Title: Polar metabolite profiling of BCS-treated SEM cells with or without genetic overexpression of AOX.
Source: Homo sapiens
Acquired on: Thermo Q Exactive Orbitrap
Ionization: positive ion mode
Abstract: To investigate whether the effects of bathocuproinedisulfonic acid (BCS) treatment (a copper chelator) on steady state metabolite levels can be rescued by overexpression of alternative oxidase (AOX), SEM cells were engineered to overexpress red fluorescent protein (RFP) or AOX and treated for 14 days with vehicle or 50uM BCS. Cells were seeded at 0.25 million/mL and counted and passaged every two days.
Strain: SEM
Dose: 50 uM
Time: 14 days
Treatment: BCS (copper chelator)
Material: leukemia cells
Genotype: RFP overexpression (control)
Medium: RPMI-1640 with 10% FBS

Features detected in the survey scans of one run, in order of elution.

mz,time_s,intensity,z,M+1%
142.050,347,6.8e4,-,-
197.044,347,6.5e4,-,-
496.937,347,6.3e4,-,-
248.169,347,5.5e4,-,-
128.058,347,5.2e4,-,-
136.075,347,4.6e4,-,-
172.169,347,4.5e4,-,-
85.028,347,4.4e4,-,-
482.402,347,4.1e4,-,-
247.226,347,4.0e4,-,-
190.082,349,1.5e5,-,-
532.438,349,1.1e5,-,-
186.076,349,1.1e5,-,-
680.472,349,1.0e5,-,-
361.122,349,9.9e4,-,-
90.547,349,8.1e4,-,-
277.102,349,6.8e4,-,-
112.039,349,6.1e4,-,-
155.045,349,6.0e4,-,-
354.335,349,5.7e4,-,-
227.138,349,5.4e4,-,-
147.091,349,5.3e4,-,-
72.081,349,3.8e4,-,-
173.055,350,2.9e5,-,-
732.997,350,1.3e5,1,52
284.098,350,8.8e4,-,-
337.009,350,8.0e4,-,-
786.592,350,7.1e4,-,-
198.185,350,7.1e4,-,-
193.133,350,6.6e4,-,-
789.611,350,6.4e4,-,-
312.113,350,6.3e4,-,-
703.567,350,4.5e4,-,-
136.062,352,4.1e5,-,-
112.050,352,2.7e5,-,-
241.059,352,2.1e5,-,-
663.449,352,1.8e5,-,-
388.985,352,9.7e4,-,-
172.096,352,8.1e4,-,-
186.112,352,5.5e4,-,-
175.148,352,5.1e4,-,-
253.154,352,5.1e4,-,-
227.127,352,5.1e4,-,-
297.241,352,4.9e4,-,-
336.325,352,4.8e4,-,-
146.980,353,2.8e5,-,-
245.065,353,2.0e5,-,-
130.061,353,2.0e5,-,-
106.086,353,1.5e5,-,-
207.061,353,1.1e5,-,-
189.050,353,1.0e5,-,-
310.110,353,9.9e4,-,-
195.076,353,9.1e4,-,-
285.093,353,8.9e4,-,-
227.183,353,8.8e4,-,-
372.990,353,8.3e4,-,-
183.101,353,8.1e4,-,-
270.102,353,6.2e4,-,-
343.111,353,5.6e4,-,-
152.070,353,5.3e4,-,-
229.042,353,4.8e4,-,-
515.411,353,4.8e4,-,-
344.204,353,4.6e4,-,-
124.021,353,4.4e4,-,-
177.112,353,4.1e4,-,-
244.190,355,3.5e5,-,-
630.044,355,2.6e5,-,-
250.987,355,2.2e5,-,-
130.086,355,2.0e5,-,-
404.980,355,1.8e5,-,-
206.066,355,1.7e5,-,-
459.068,355,1.4e5,-,-
243.054,355,9.1e4,-,-
188.055,355,7.0e4,-,-
141.091,355,7.0e4,-,-
346.147,355,6.6e4,-,-
679.002,355,6.2e4,-,-
188.128,355,5.6e4,-,-
277.200,355,5.4e4,-,-
242.086,355,5.3e4,-,-
502.242,355,5.2e4,-,-
281.139,355,5.2e4,-,-
216.159,355,4.6e4,-,-
94.065,355,4.5e4,-,-
384.293,355,4.5e4,-,-
71.085,355,4.4e4,-,-
125.096,355,4.2e4,-,-
283.037,356,5.5e5,1,12
263.075,356,4.9e5,-,-
204.086,356,2.0e5,-,-
788.608,356,1.3e5,-,-
198.148,356,9.3e4,-,-
852.878,356,8.3e4,-,-
211.169,356,7.8e4,-,-
452.320,356,7.6e4,-,-
274.273,356,7.4e4,-,-
391.001,356,7.3e4,-,-
761.578,356,6.7e4,-,-
228.122,356,6.6e4,-,-
189.039,356,6.4e4,-,-
